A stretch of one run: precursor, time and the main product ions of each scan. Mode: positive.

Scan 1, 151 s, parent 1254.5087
127.0390: 11, 129.0546: 4, 145.0496: 10, 159.0652: 10, 163.0600: 4, 177.0758: 100

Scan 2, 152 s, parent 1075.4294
127.0390: 15, 129.0546: 6, 145.0495: 11, 159.0653: 14, 177.0758: 100, 178.0790: 3

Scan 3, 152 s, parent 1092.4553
127.0390: 14, 129.0547: 5, 145.0495: 10, 159.0652: 12, 177.0758: 100, 178.0791: 3

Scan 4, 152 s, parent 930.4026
127.0389: 17, 129.0546: 6, 145.0495: 11, 159.0652: 15, 177.0757: 100, 178.0790: 3

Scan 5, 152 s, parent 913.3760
127.0390: 22, 129.0546: 8, 145.0495: 13, 159.0652: 19, 177.0758: 100, 178.0791: 3

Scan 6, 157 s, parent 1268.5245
127.0389: 12, 129.0546: 4, 145.0495: 9, 159.0652: 11, 177.0757: 100, 178.0790: 2

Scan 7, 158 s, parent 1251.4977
127.0389: 13, 129.0545: 5, 145.0495: 10, 159.0652: 13, 177.0757: 100, 178.0790: 2

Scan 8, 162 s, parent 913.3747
127.0390: 16, 129.0546: 8, 145.0496: 11, 159.0652: 18, 177.0757: 100, 178.0791: 2

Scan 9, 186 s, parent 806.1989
136.0618: 21, 159.0587: 9, 184.0968: 2, 261.1269: 3, 277.1005: 14, 348.0703: 19, 379.1687: 100, 380.1720: 12

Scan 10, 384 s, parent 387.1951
101.0598: 2, 105.0699: 22, 113.0597: 2, 119.0492: 14, 175.0155: 14, 231.0782: 5, 275.0677: 11, 331.1305: 100
332.1338: 11, 387.1935: 7

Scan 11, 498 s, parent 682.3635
111.0805: 4, 123.0417: 9, 123.0804: 7, 137.0574: 5, 181.0836: 4, 197.0780: 4, 525.1803: 23, 526.1831: 6
527.1860: 8, 528.1889: 11, 581.2426: 100, 582.2464: 20, 583.2496: 20, 584.2522: 33, 585.2556: 12, 637.3057: 44
638.3084: 7, 640.3143: 8

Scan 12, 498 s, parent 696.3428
393.0862: 3, 469.1182: 3, 525.1802: 29, 526.1828: 3, 581.2432: 100, 582.2465: 16, 637.3057: 29, 638.3090: 7

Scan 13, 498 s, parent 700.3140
659.2877: 100, 660.2908: 21, 700.3142: 18

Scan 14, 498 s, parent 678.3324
337.0236: 2, 393.0864: 5, 469.1179: 3, 525.1804: 36, 526.1837: 6, 581.2432: 100, 582.2465: 20, 637.3057: 19
638.3088: 5

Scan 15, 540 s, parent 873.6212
315.1562: 3, 441.2977: 83, 442.3010: 11, 455.2794: 2, 455.3132: 100, 455.3461: 2, 456.3170: 12, 482.3229: 4
496.3399: 4

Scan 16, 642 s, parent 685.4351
108.9465: 4, 123.0417: 21, 137.0574: 11, 165.0797: 4, 174.9851: 4, 181.0834: 10, 193.0831: 6, 195.0992: 4
209.0780: 8, 237.1098: 9, 249.2191: 4, 295.1505: 5, 327.1423: 5, 367.1721: 5, 384.4134: 4, 468.5445: 4
607.9185: 4, 685.4360: 100

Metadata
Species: Streptomyces sp.
Mass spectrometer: Q Exactive
Extract: methanol
Time: 14 days
Medium: ISP-2 agar
Method: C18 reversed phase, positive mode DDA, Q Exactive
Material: culture extract
Study: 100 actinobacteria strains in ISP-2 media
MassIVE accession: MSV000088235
